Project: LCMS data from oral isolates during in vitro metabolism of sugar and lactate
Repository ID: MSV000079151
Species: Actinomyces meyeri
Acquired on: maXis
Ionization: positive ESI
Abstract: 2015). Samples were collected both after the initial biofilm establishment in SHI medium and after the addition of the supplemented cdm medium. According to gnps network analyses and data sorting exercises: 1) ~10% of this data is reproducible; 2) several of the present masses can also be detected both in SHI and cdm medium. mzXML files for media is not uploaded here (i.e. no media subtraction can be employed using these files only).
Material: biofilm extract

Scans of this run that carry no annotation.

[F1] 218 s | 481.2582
481.259 : 1.000
339.969 : 0.104
273.059 : 0.092
461.109 : 0.090
447.342 : 0.085
335.204 : 0.084
478.218 : 0.078
112.993 : 0.075
358.044 : 0.074
420.942 : 0.072

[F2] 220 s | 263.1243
263.125 : 1.000
221.079 : 0.240
101.066 : 0.134
196.044 : 0.125
110.982 : 0.123
240.999 : 0.123
152.961 : 0.122
205.085 : 0.108
245.060 : 0.104
151.047 : 0.103

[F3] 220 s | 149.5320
135.104 : 1.000
134.096 : 0.285
132.003 : 0.110
120.079 : 0.109
148.017 : 0.074
130.066 : 0.065
131.969 : 0.065
121.085 : 0.062
105.068 : 0.058
143.075 : 0.058

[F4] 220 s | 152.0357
150.127 : 1.000
135.105 : 0.476
134.096 : 0.348
136.106 : 0.170
132.000 : 0.107
134.025 : 0.085
143.073 : 0.083
123.018 : 0.081
150.034 : 0.080
101.012 : 0.078

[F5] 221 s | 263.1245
263.125 : 1.000
234.044 : 0.117
244.025 : 0.085
221.079 : 0.072
121.065 : 0.063
198.019 : 0.061
227.999 : 0.060
98.061 : 0.060
224.091 : 0.048
253.033 : 0.047

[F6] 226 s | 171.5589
160.050 : 1.000
169.057 : 0.717
151.046 : 0.331
142.041 : 0.250
130.064 : 0.195
138.054 : 0.188
91.054 : 0.176
159.015 : 0.159
162.051 : 0.139
141.983 : 0.123

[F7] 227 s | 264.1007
264.101 : 1.000
245.126 : 0.109
138.053 : 0.077
169.059 : 0.070
120.079 : 0.055
151.046 : 0.050
171.056 : 0.041
199.062 : 0.039
159.012 : 0.028
134.023 : 0.027

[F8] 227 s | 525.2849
525.286 : 1.000
284.139 : 0.089
347.093 : 0.073
281.136 : 0.063
283.057 : 0.059
293.039 : 0.059
279.111 : 0.049
435.081 : 0.049
437.230 : 0.046
498.332 : 0.045

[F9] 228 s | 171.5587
160.051 : 1.000
151.045 : 0.305
169.055 : 0.302
142.038 : 0.210
138.058 : 0.209
90.977 : 0.117
129.052 : 0.114
152.951 : 0.111
120.045 : 0.109
151.169 : 0.106

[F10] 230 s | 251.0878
251.089 : 1.000
249.109 : 0.389
191.068 : 0.386
219.052 : 0.121
109.103 : 0.108
196.009 : 0.103
217.958 : 0.095
211.039 : 0.094
123.079 : 0.092
140.036 : 0.092

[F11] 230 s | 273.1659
273.164 : 1.000
190.939 : 0.114
249.052 : 0.113
193.982 : 0.109
259.082 : 0.108
227.170 : 0.106
252.079 : 0.106
141.090 : 0.104
227.116 : 0.104
244.063 : 0.103

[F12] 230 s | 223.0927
148.076 : 1.000
130.064 : 0.844
176.070 : 0.546
158.061 : 0.480
204.066 : 0.412
106.065 : 0.202
131.070 : 0.192
149.078 : 0.190
205.067 : 0.133
159.065 : 0.113
